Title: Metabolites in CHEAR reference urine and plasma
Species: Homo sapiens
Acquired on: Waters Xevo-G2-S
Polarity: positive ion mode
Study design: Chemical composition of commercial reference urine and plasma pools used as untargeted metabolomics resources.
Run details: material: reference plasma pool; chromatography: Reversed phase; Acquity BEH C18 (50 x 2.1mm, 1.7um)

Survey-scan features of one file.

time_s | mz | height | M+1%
440 | 158.964 | 5.5e2 | -
440 | 241.881 | 4.9e2 | -
441 | 579.264 | 1.6e3 | -
441 | 217.055 | 1.5e3 | -
441 | 1133.533 | 1.1e3 | 49
441 | 237.077 | 9.7e2 | -
441 | 254.067 | 8.6e2 | -
441 | 269.957 | 8.2e2 | -
441 | 600.240 | 6.2e2 | -
441 | 98.513 | 5.5e2 | -
442 | 620.159 | 1.6e3 | -
442 | 113.018 | 1.2e3 | -
442 | 290.023 | 1.0e3 | -
442 | 182.961 | 9.8e2 | -
443 | 90.526 | 9.6e2 | -
443 | 81.521 | 7.3e2 | -
443 | 541.047 | 5.9e2 | -
444 | 327.202 | 1.5e3 | -
444 | 111.040 | 6.8e2 | -
445 | 321.240 | 1.5e3 | -
445 | 238.216 | 1.1e3 | -
445 | 239.151 | 9.8e2 | -
445 | 273.163 | 9.0e2 | -
445 | 223.989 | 7.7e2 | -
445 | 456.768 | 3.7e2 | -
446 | 256.916 | 1.2e3 | -
446 | 215.128 | 1.1e3 | -
446 | 241.884 | 9.0e2 | -
446 | 445.294 | 8.5e2 | -
446 | 145.987 | 4.8e2 | -
446 | 253.215 | 4.7e2 | -
446 | 198.184 | 3.6e2 | -
448 | 143.982 | 1.2e3 | -
448 | 296.033 | 1.0e3 | -
448 | 274.884 | 8.1e2 | -
448 | 162.908 | 8.1e2 | -
448 | 276.879 | 7.9e2 | -
448 | 192.055 | 7.2e2 | -
448 | 305.249 | 7.0e2 | -
448 | 138.991 | 5.0e2 | -
448 | 402.358 | 4.8e2 | -
449 | 285.911 | 1.4e3 | -
449 | 143.960 | 1.0e3 | -
449 | 559.284 | 5.8e2 | -
449 | 123.965 | 4.7e2 | -
450 | 630.594 | 1.1e3 | 56
450 | 335.125 | 1.1e3 | -
451 | 224.126 | 1.7e3 | -
451 | 614.338 | 1.6e3 | -
451 | 222.112 | 1.5e3 | -
451 | 140.070 | 1.3e3 | -
451 | 670.247 | 9.1e2 | -
451 | 123.051 | 7.8e2 | -
451 | 559.517 | 6.5e2 | -
451 | 556.209 | 6.3e2 | -
451 | 236.162 | 6.1e2 | -
451 | 421.238 | 5.9e2 | -
451 | 92.967 | 4.1e2 | -
452 | 406.328 | 1.4e3 | -
452 | 350.328 | 9.6e2 | -
452 | 556.218 | 8.1e2 | -
452 | 370.295 | 7.0e2 | -
452 | 674.617 | 6.0e2 | -
452 | 400.310 | 5.8e2 | -
452 | 226.911 | 4.6e2 | -
452 | 273.917 | 4.2e2 | -
453 | 421.230 | 7.9e2 | -
453 | 192.048 | 7.2e2 | -
453 | 178.952 | 6.4e2 | -
454 | 274.274 | 1.3e3 | -
454 | 142.991 | 1.1e3 | -
454 | 145.983 | 7.8e2 | -
454 | 437.109 | 7.3e2 | -
454 | 433.290 | 7.3e2 | -
454 | 630.604 | 5.6e2 | -
454 | 170.071 | 5.2e2 | -
454 | 133.530 | 4.2e2 | -
455 | 431.281 | 1.7e3 | -
455 | 165.991 | 1.2e3 | -
455 | 395.245 | 8.7e2 | -
455 | 261.132 | 7.2e2 | -
455 | 243.923 | 6.9e2 | -
455 | 338.868 | 6.6e2 | -
455 | 388.255 | 6.2e2 | -
455 | 195.994 | 6.0e2 | -
456 | 215.125 | 1.4e3 | -
457 | 146.061 | 1.2e3 | -
457 | 169.086 | 1.1e3 | -
457 | 143.958 | 9.2e2 | -
458 | 112.519 | 1.1e3 | -
458 | 506.504 | 5.9e2 | -
458 | 594.222 | 5.2e2 | -
458 | 397.190 | 4.6e2 | -
459 | 371.228 | 1.2e3 | -
459 | 459.280 | 1.2e3 | -
459 | 274.882 | 9.1e2 | -
459 | 178.949 | 7.2e2 | -
460 | 509.408 | 9.5e2 | -
460 | 290.027 | 8.0e2 | -
461 | 459.309 | 1.6e3 | -
